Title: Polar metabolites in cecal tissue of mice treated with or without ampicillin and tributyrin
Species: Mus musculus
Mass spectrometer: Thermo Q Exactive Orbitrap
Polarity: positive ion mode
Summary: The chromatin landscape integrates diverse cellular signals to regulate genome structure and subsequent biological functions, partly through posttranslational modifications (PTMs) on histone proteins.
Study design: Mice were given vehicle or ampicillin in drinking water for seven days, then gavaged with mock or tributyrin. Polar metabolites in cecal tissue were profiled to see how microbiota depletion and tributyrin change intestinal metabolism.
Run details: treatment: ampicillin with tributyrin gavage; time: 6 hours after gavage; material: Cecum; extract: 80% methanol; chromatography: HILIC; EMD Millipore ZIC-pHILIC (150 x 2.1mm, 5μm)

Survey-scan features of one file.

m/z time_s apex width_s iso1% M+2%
274.092 978 1.5e5 17 - -
193.131 978 1.4e5 17 - -
88.039 978 1.2e5 36 - -
180.132 978 7.3e4 22 - -
454.156 978 1.5e5 15 16 -
633.235 978 7.8e4 17 27 -
749.108 978 6.8e4 13 24 -
701.109 978 6.8e4 11 21 -
196.040 980 6.5e5 22 - -
276.155 980 5.9e5 19 12 -
245.042 980 2.1e5 17 - -
274.212 980 2.0e5 19 - -
247.140 980 2.0e5 30 - -
216.649 980 1.8e5 13 - -
233.113 980 1.5e5 15 - -
148.097 980 1.0e5 692 - -
132.066 980 9.4e4 117 - -
100.021 980 6.8e4 21 - -
354.066 980 6.8e4 11 - -
490.074 980 2.4e5 13 15 -
494.081 980 1.1e5 11 - -
365.105 982 2.2e5 15 - -
233.077 982 1.2e5 15 - -
333.166 982 1.2e5 23 - -
353.114 982 1.1e5 21 - -
228.196 982 9.0e4 173 - -
428.213 982 7.5e4 21 - -
241.049 982 7.2e4 11 - -
484.143 982 1.0e5 15 - -
569.056 982 7.0e4 21 14 -
216.147 983 7.2e5 15 - -
122.081 983 9.6e4 110 - -
601.195 984 2.5e5 21 25 -
469.106 984 2.3e5 15 16 8
617.170 984 1.7e5 21 26 -
438.172 984 1.6e5 17 39 14
115.069 985 6.5e5 48 - -
283.045 985 4.1e5 15 - -
319.161 985 2.8e5 13 23 -
291.130 985 2.3e5 15 - -
188.176 985 1.1e5 26 - -
293.171 985 9.9e4 13 - -
277.096 985 9.8e4 21 - -
381.080 985 9.0e4 13 - -
165.088 985 8.7e4 30 - -
114.055 985 8.6e4 132 - -
484.277 986 4.7e5 17 26 5
505.196 986 1.1e5 25 - -
234.077 987 3.7e5 19 - -
221.077 987 2.9e5 21 - -
115.063 987 1.7e5 63 - -
399.144 987 1.6e5 17 - -
288.075 987 1.4e5 17 - -
305.027 987 6.8e4 15 - -
591.147 988 1.5e5 15 18 6
526.175 988 1.2e5 13 19 -
542.149 988 9.1e4 13 - -
542.081 988 8.4e4 13 14 -
309.165 989 4.6e5 13 15 -
250.051 989 4.5e5 17 11 7
273.119 989 3.3e5 13 - -
164.008 989 2.7e5 17 - -
290.146 989 2.6e5 12 - -
401.061 989 1.5e5 15 - -
186.124 989 1.1e5 23 - -
278.098 989 1.0e5 19 - -
263.124 989 9.9e4 30 - -
262.139 989 9.5e4 15 - -
179.982 989 8.9e4 17 - -
220.004 989 6.9e4 21 - -
472.111 989 7.6e4 15 - -
59.061 991 7.2e5 210 - -
143.118 991 3.8e5 15 - -
126.091 991 3.0e5 17 - -
304.162 991 2.7e5 12 - -
89.071 991 9.9e4 146 - -
335.074 993 2.1e5 15 - -
507.123 993 8.7e4 15 20 -
248.088 995 3.1e5 21 13 -
367.135 995 2.4e5 19 20 -
367.114 995 8.6e4 15 - -
305.134 995 6.8e4 13 - -
132.102 997 4.2e5 154 - -
206.066 997 2.7e5 12 - -
341.181 997 1.2e5 21 - -
250.092 997 1.0e5 19 - -
150.058 997 8.6e4 15 - -
485.141 997 7.0e4 19 26 -
305.109 999 8.2e4 17 - -
223.075 1001 3.3e5 23 9 -
363.176 1001 1.4e5 21 - -
213.639 1001 9.1e4 17 - -
676.085 1001 1.5e5 19 116 -
324.059 1003 2.7e5 17 11 -
84.044 1003 2.0e5 34 - -
389.132 1003 1.1e5 13 - -
277.199 1003 9.7e4 160 - -
98.984 1003 8.3e4 17 - -
298.104 1003 8.3e4 13 - -
279.090 1003 7.8e4 22 - -
